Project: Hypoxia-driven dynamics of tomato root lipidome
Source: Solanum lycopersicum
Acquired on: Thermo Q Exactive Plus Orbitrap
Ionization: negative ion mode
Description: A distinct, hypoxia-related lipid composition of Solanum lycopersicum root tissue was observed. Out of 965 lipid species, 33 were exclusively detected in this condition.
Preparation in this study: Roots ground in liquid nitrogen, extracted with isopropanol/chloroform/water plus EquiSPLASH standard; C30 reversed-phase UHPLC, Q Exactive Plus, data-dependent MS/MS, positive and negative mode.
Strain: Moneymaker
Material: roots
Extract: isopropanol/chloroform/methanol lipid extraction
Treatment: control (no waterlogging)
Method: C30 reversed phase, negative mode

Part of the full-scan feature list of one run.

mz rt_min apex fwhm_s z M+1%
800.5448 13.83 1.3e5 17 1 53
113.0228 13.84 1.2e5 4 - -
146.9224 13.84 1.2e5 25 - -
987.6259 13.84 1.1e5 9 1 62
134.8933 13.85 1.5e5 21 - -
248.9602 13.86 1.2e5 12 - -
113.0233 13.87 1.2e5 3 - -
112.9460 13.87 8.5e4 2 - -
130.9277 13.87 6.0e4 8 - -
100.9245 13.92 7.5e4 13 - -
849.5497 13.93 3.7e5 7 1 51
117.9349 13.93 2.4e5 12 - -
112.9801 13.93 1.3e5 8 - -
112.9461 13.93 1.1e5 4 - -
804.5760 13.93 6.6e4 11 - -
443.3530 13.97 2.4e5 10 1 31
133.9223 13.97 1.3e5 14 - -
708.5458 13.97 1.0e5 7 - -
158.9897 13.97 7.1e4 22 - -
112.9804 13.99 1.5e5 9 - -
837.5733 14.00 1.2e5 8 1 60
113.0228 14.01 1.7e5 7 - -
766.5393 14.03 3.1e5 9 1 51
112.9801 14.03 1.7e5 11 - -
133.9223 14.03 1.6e5 16 - -
114.9884 14.03 1.1e5 27 - -
786.5291 14.04 4.5e5 10 1 55
226.9780 14.04 3.3e5 10 1 5
100.9245 14.05 1.1e5 28 - -
112.9461 14.05 1.1e5 12 - -
158.9897 14.05 8.3e4 11 - -
213.9101 14.06 5.5e4 12 - -
145.9224 14.07 3.7e5 41 - -
146.9221 14.07 1.1e5 8 - -
695.4660 14.07 6.3e4 19 1 44
212.9102 14.08 4.6e5 19 - -
113.9875 14.08 4.6e5 33 - -
116.9195 14.08 4.5e5 17 1 10
149.9357 14.08 3.5e5 104 - -
685.4814 14.08 3.1e5 16 1 41
156.9799 14.08 3.0e5 35 1 4
117.9349 14.08 2.8e5 9 - -
113.9248 14.08 2.0e5 17 - -
160.9727 14.08 1.9e5 36 - -
112.9449 14.08 1.5e5 4 - -
258.9007 14.08 1.1e5 16 - -
697.4814 14.08 8.1e4 17 1 42
160.9173 14.08 6.7e4 23 - -
173.9252 14.08 6.7e4 12 - -
147.9200 14.08 6.6e4 18 - -
190.8875 14.08 5.9e4 19 - -
160.9782 14.09 6.1e4 27 - -
116.9195 14.11 3.9e5 4 - -
113.0229 14.15 1.7e5 6 - -
146.9221 14.15 1.1e5 4 - -
112.9804 14.15 1.1e5 6 - -
136.8904 14.18 6.0e4 18 - -
158.9897 14.20 6.9e4 7 - -
112.9803 14.21 1.1e5 9 - -
612.5209 14.22 5.5e4 14 1 35
146.9223 14.23 9.1e4 5 - -
113.0224 14.23 1.1e5 5 - -
134.8934 14.25 1.8e5 14 - -
877.4529 14.26 5.8e4 15 - -
731.5331 14.28 1.7e5 14 - -
954.6595 14.29 7.3e4 9 1 60
567.3822 14.30 1.8e5 12 1 40
146.9223 14.30 9.9e4 5 - -
113.0234 14.32 1.3e5 6 - -
773.5341 14.33 1.8e5 10 1 50
702.5083 14.34 2.4e5 8 1 46
116.9195 14.35 3.5e5 14 - -
112.9801 14.35 1.3e5 9 - -
112.9451 14.35 1.3e5 3 - -
778.5604 14.35 8.4e4 11 1 43
766.5397 14.35 6.5e4 9 1 64
582.5104 14.37 5.9e4 13 - -
226.9781 14.38 1.7e5 9 - -
112.9454 14.40 1.3e5 3 - -
756.5460 14.42 6.4e4 9 - -
799.5581 14.44 4.4e5 10 1 49
761.5341 14.44 3.0e5 12 1 46
116.9195 14.44 2.9e5 9 - -
411.3844 14.44 2.8e5 10 - -
113.0226 14.44 1.5e5 4 - -
650.4981 14.44 7.9e4 6 1 40
112.9447 14.45 1.1e5 4 - -
113.0238 14.46 1.3e5 2 - -
146.9224 14.47 1.3e5 17 - -
412.3879 14.47 8.6e4 9 - -
867.5455 14.47 7.7e4 8 1 50
842.5919 14.48 1.5e5 13 1 46
112.9802 14.48 1.4e5 10 - -
431.3530 14.48 8.1e4 12 1 38
112.9803 14.48 1.2e5 5 - -
601.3434 14.52 1.6e5 12 1 39
112.9802 14.55 1.2e5 7 - -
112.9801 14.61 1.2e5 5 - -
113.9875 14.62 3.9e5 9 - -
825.5738 14.62 3.0e5 11 1 52
963.6264 14.62 2.3e5 14 1 62
893.5610 14.62 7.9e4 8 1 60
112.9459 14.63 1.2e5 3 - -
113.0225 14.65 1.6e5 3 - -
113.9875 14.67 4.2e5 3 - -
587.4682 14.67 2.6e5 14 1 43
112.9802 14.69 1.4e5 7 - -
112.9449 14.70 1.4e5 8 - -
145.9224 14.71 2.6e5 10 - -
127.0387 14.71 5.8e4 9 - -
103.0386 14.75 1.1e5 141 - -
146.9223 14.75 1.1e5 8 - -
112.9804 14.75 1.4e5 9 - -
113.0227 14.76 1.7e5 6 - -
112.9807 14.77 1.1e5 3 - -
248.9602 14.78 2.5e5 18 - -
479.3740 14.78 9.8e4 11 1 37
146.9220 14.79 9.2e4 4 - -
989.6420 14.82 1.7e5 14 1 55
112.9454 14.83 1.5e5 7 - -
220.8770 14.86 1.4e5 24 - -
673.4813 14.86 7.2e4 20 - -
342.8551 14.86 6.2e4 14 - -
812.5451 14.88 3.9e5 10 - -
112.9442 14.89 8.8e4 6 - -
690.5082 14.89 8.5e4 11 1 46
134.9205 14.89 5.5e4 12 - -
133.9223 14.90 2.2e5 12 1 10
813.5480 14.90 1.8e5 11 - -
101.9323 14.90 1.6e5 11 - -
216.8791 14.90 1.1e5 25 - -
593.3516 14.90 1.0e5 10 1 45
221.8783 14.90 8.0e4 18 - -
160.9344 14.90 5.7e4 9 - -
303.8984 14.90 5.6e4 9 1 23
189.9203 14.91 4.1e5 23 - -
156.9800 14.91 3.0e5 12 1 4
113.9248 14.91 2.6e5 11 - -
142.9278 14.91 2.5e5 11 - -
118.9228 14.91 2.2e5 11 - -
258.9007 14.91 1.9e5 7 - -
113.0231 14.91 1.9e5 4 - -
222.8777 14.91 1.7e5 26 - -
131.9143 14.91 1.0e5 12 1 18
224.8798 14.91 8.6e4 13 - -
160.9173 14.91 8.4e4 10 - -
130.9277 14.91 7.9e4 15 - -
200.8581 14.91 7.5e4 6 - -
162.8924 14.91 6.1e4 17 - -
271.0160 14.91 6.1e4 12 - -
117.9350 14.93 4.1e5 11 - -
145.9301 14.93 1.5e5 12 - -
114.9327 14.93 1.5e5 12 - -
213.9101 14.93 7.7e4 10 1 15
257.9084 14.93 6.9e4 27 - -
749.5340 14.94 2.1e5 7 1 45
134.8934 14.94 1.1e5 9 - -
219.8781 14.95 1.1e5 28 - -
112.9459 14.96 1.6e5 5 - -
218.8774 14.96 6.8e4 26 - -
112.9444 14.98 1.3e5 2 - -
129.0544 14.98 8.2e4 204 - -
116.9196 14.99 3.3e5 2 - -
113.0238 15.00 1.2e5 3 - -
112.9801 15.02 1.5e5 7 - -
113.0221 15.02 1.3e5 2 - -
112.9803 15.03 1.4e5 10 - -
792.5763 15.05 1.6e5 12 1 43
113.0229 15.06 1.5e5 5 - -
754.5393 15.06 1.1e5 13 1 46
112.9463 15.07 1.0e5 3 - -
718.5302 15.09 1.8e5 14 - -
951.6261 15.12 5.5e4 14 1 55
100.9321 15.13 3.4e5 4 - -
239.0594 15.13 1.2e5 6 - -
165.0398 15.13 8.1e4 6 - -
313.0786 15.13 6.0e4 6 1 20
113.0233 15.14 1.4e5 5 - -
856.6074 15.15 2.2e5 14 1 55
112.9805 15.17 1.0e5 7 - -
113.0221 15.17 8.2e4 1 - -
112.9806 15.17 7.9e4 2 - -
989.6419 15.21 2.4e5 12 1 57
112.9459 15.21 1.1e5 9 - -
813.5754 15.21 1.0e5 12 - -
652.5136 15.21 1.1e5 8 1 38
584.5260 15.21 1.1e5 12 1 39
814.5649 15.22 5.5e4 10 1 62
112.9800 15.23 1.3e5 6 - -
113.0237 15.23 1.2e5 3 - -
112.9449 15.26 1.3e5 6 - -
113.0228 15.28 1.6e5 8 - -
146.9224 15.32 1.2e5 31 1 7
113.9875 15.33 4.0e5 10 - -
863.5655 15.33 1.5e5 9 1 48
180.9723 15.33 9.4e4 19 - -
113.0229 15.34 1.6e5 5 - -
623.5046 15.34 8.2e4 9 1 46
977.6419 15.34 7.1e4 12 1 56
146.9221 15.35 1.1e5 2 1 8
342.8550 15.39 1.1e5 14 - -
261.9141 15.39 9.3e4 11 - -
341.8573 15.39 8.8e4 14 - -
197.9625 15.39 8.4e4 15 - -
133.9223 15.41 1.8e5 8 - -
294.9503 15.41 7.5e4 10 - -
113.9875 15.43 4.4e5 6 - -
158.9898 15.43 1.1e5 70 - -
112.9802 15.44 1.4e5 16 - -
100.9245 15.45 1.3e5 10 - -
113.0235 15.46 1.7e5 8 - -
259.9006 15.46 7.0e4 11 - -
258.9007 15.48 3.1e5 10 - -
149.9357 15.49 3.3e5 183 - -
145.0494 15.49 2.0e5 35 - -
200.8582 15.50 1.4e5 11 - -
117.9350 15.52 4.1e5 15 - -
844.6075 15.52 3.8e5 10 1 51
112.9445 15.52 1.1e5 3 - -
475.3793 15.54 7.6e4 11 - -
814.6059 15.54 7.6e4 11 - -
117.9350 15.57 3.9e5 4 - -
699.4974 15.57 8.9e4 44 - -
134.8939 15.57 1.6e5 3 - -
113.0235 15.58 1.8e5 3 - -
112.9462 15.59 1.4e5 3 - -
158.9897 15.59 1.0e5 18 - -
956.6751 15.62 2.1e5 11 1 59
112.9805 15.62 1.4e5 13 - -
749.5340 15.64 2.5e5 14 1 45
113.0225 15.65 1.7e5 4 - -
930.6597 15.71 8.1e4 12 1 57
521.3403 15.71 6.3e4 12 1 43
112.9804 15.74 1.5e5 10 - -
768.5551 15.75 3.5e5 13 1 45
146.9222 15.75 1.1e5 30 - -
113.0239 15.81 1.3e5 11 - -
113.0228 15.82 2.0e5 17 - -
112.9459 15.83 1.7e5 8 - -
158.9897 15.85 1.1e5 9 - -
101.9400 15.89 5.7e4 30 - -
113.9248 15.90 2.7e5 36 - -
112.9801 15.90 1.7e5 9 - -
112.9448 15.90 1.6e5 4 - -
100.9245 15.90 1.6e5 20 - -
547.3616 15.91 7.5e4 49 1 40
133.9223 15.93 2.6e5 16 - -
844.6075 15.94 2.8e5 14 1 51
187.0968 15.95 4.0e5 24 1 10
173.0810 15.95 2.6e5 11 1 7
131.0337 15.95 1.8e5 11 - -
117.0179 15.95 1.4e5 10 - -
128.0340 15.95 1.2e5 21 - -
129.0180 15.95 8.6e4 477 - -
145.0494 15.97 3.0e5 240 - -
112.9803 15.97 1.9e5 7 - -
293.1759 15.97 1.4e5 14 1 19
159.0652 15.97 1.4e5 26 1 17
589.4840 15.97 1.1e5 13 1 46
738.5504 15.97 8.2e4 13 1 46
666.5291 15.99 5.5e4 12 1 39
112.9460 16.00 1.5e5 5 - -
158.9897 16.02 1.0e5 21 - -
826.5605 16.02 9.3e4 14 - -
133.9223 16.04 2.4e5 4 - -
856.6074 16.04 2.3e5 13 1 55
112.9801 16.05 1.8e5 9 - -
833.6111 16.05 1.6e5 11 1 32
794.5706 16.06 7.4e4 9 1 54
756.5551 16.07 1.7e5 11 1 44
113.0217 16.07 6.8e4 8 - -
299.9191 16.07 5.9e4 34 - -
832.6077 16.08 3.3e5 12 - -
117.0179 16.08 6.8e4 5 - -
113.9248 16.09 3.1e5 12 - -
801.5737 16.09 1.2e5 11 1 48
157.0495 16.09 6.4e4 214 - -
130.9277 16.15 1.2e5 27 - -
115.9149 16.15 5.5e4 22 - -
133.9223 16.17 2.8e5 9 - -
127.0387 16.17 5.5e4 7 - -
112.9803 16.18 1.8e5 14 - -
131.9144 16.21 1.6e5 32 - -
112.9443 16.21 1.5e5 14 - -
113.9877 16.22 4.5e5 4 - -
118.9228 16.22 3.1e5 21 - -
535.4157 16.22 1.6e5 9 1 37
113.9248 16.24 3.5e5 6 - -
259.9006 16.24 1.3e5 31 - -
136.8904 16.24 1.1e5 30 - -
827.5902 16.26 1.8e5 11 1 51
134.8934 16.27 3.8e5 9 - -
112.9801 16.27 1.7e5 13 - -
113.0237 16.27 1.5e5 5 - -
256.9061 16.27 5.8e4 31 - -
201.8584 16.27 5.5e4 22 - -
135.8935 16.28 5.5e4 22 - -
200.8581 16.29 2.1e5 33 - -
113.9248 16.31 3.4e5 4 - -
160.9728 16.31 2.9e5 61 - -
214.9087 16.31 6.0e4 42 - -
115.9150 16.33 5.8e4 12 - -
113.9248 16.34 4.0e5 9 - -
199.8504 16.34 7.6e4 54 - -
112.9456 16.35 1.7e5 11 - -
134.9205 16.35 9.3e4 58 - -
303.8984 16.35 9.2e4 57 - -
113.0218 16.35 9.0e4 6 - -
158.9813 16.35 6.8e4 10 - -
336.8556 16.38 9.4e4 37 1 17
763.5494 16.38 8.7e4 10 1 47
134.8937 16.40 2.6e5 6 - -
113.0229 16.40 1.8e5 7 - -
160.9173 16.40 1.6e5 56 - -
160.9344 16.40 7.7e4 53 - -
115.9602 16.40 5.5e4 5 - -
117.9237 16.41 8.0e4 44 - -
333.8559 16.41 6.9e4 33 - -
102.9305 16.41 5.6e4 40 - -
117.9177 16.43 2.4e5 9 - -
101.9323 16.43 2.3e5 58 - -
112.9801 16.43 1.6e5 14 - -
146.9206 16.43 1.6e5 43 - -
158.9896 16.43 1.0e5 11 - -
210.9158 16.43 9.8e4 54 - -
334.8546 16.43 7.0e4 30 - -
112.9808 16.44 1.3e5 7 - -
115.8792 16.44 5.5e4 18 - -
133.9223 16.45 3.1e5 18 - -
130.9277 16.45 1.5e5 25 - -
118.9228 16.45 3.6e5 20 - -
213.9101 16.45 1.6e5 56 - -
101.9400 16.45 7.2e4 34 - -
112.9458 16.47 1.5e5 3 - -
113.0240 16.48 1.0e5 4 - -
756.5550 16.48 3.5e5 12 1 52
585.3775 16.49 5.9e4 8 - -
131.9143 16.51 1.7e5 33 - -
112.9448 16.51 1.6e5 8 - -
101.9227 16.51 7.0e4 53 - -
115.9245 16.51 5.9e4 4 - -
113.0225 16.54 1.9e5 6 - -
330.8569 16.55 5.5e4 33 - -
133.9223 16.56 3.2e5 11 - -
294.9502 16.56 7.2e4 25 - -
112.9802 16.58 1.5e5 8 - -
159.8928 16.58 6.4e4 54 - -
190.9203 16.58 6.0e4 61 - -
113.0233 16.63 1.9e5 6 - -
744.5557 16.63 8.2e4 11 1 47
239.0594 16.63 6.0e4 9 - -
197.9624 16.66 8.4e4 31 - -
112.9801 16.68 1.9e5 11 - -
113.0224 16.68 1.9e5 3 - -
827.5897 16.69 1.4e5 10 1 45
112.9457 16.70 1.7e5 2 - -
257.9084 16.72 9.3e4 68 - -
112.9448 16.73 1.7e5 3 - -
173.9253 16.73 9.5e4 70 - -
113.0225 16.74 2.0e5 3 - -
180.9723 16.75 8.3e4 31 - -
112.9802 16.78 1.9e5 9 - -
158.9897 16.79 1.0e5 21 - -
112.9443 16.80 1.3e5 4 - -
991.6575 16.80 9.5e4 11 - -
858.6229 16.80 5.5e4 11 - -
113.0227 16.81 2.1e5 3 - -
158.9896 16.82 1.0e5 19 - -
112.9805 16.83 1.6e5 12 - -
757.5586 16.83 5.7e4 10 1 28
992.6607 16.83 5.7e4 11 1 38
112.9459 16.84 1.6e5 7 - -
722.5555 16.84 1.4e5 10 1 43
756.5551 16.85 1.1e5 11 - -
654.5678 16.85 8.0e4 8 1 56
127.0387 16.93 5.7e4 26 - -
248.9602 16.95 4.0e5 21 - -
928.6345 16.95 2.2e5 9 1 50
342.8550 16.96 9.5e4 35 - -
681.5121 16.96 9.4e4 9 1 51
937.5339 16.96 7.8e4 7 1 68
637.5052 16.96 5.5e4 5 1 54
974.6241 16.97 2.8e5 10 1 59
136.8904 16.97 1.8e5 20 - -
112.9450 16.97 1.4e5 5 - -
341.8572 16.98 8.7e4 14 - -
294.9502 16.98 7.0e4 12 - -
280.8982 16.98 5.8e4 11 - -
261.9141 16.99 1.0e5 19 - -
112.9803 17.00 1.6e5 13 - -
113.0225 17.02 1.5e5 2 - -
112.9460 17.02 1.5e5 8 - -
135.8935 17.02 8.1e4 15 - -
112.9800 17.05 1.6e5 9 - -
113.0220 17.05 1.2e5 2 - -
861.6503 17.07 4.0e5 17 1 31
113.0228 17.09 1.7e5 5 - -
932.6754 17.10 2.9e5 10 1 62
714.5074 17.10 6.8e4 10 1 44
841.5792 17.11 2.9e5 13 - -
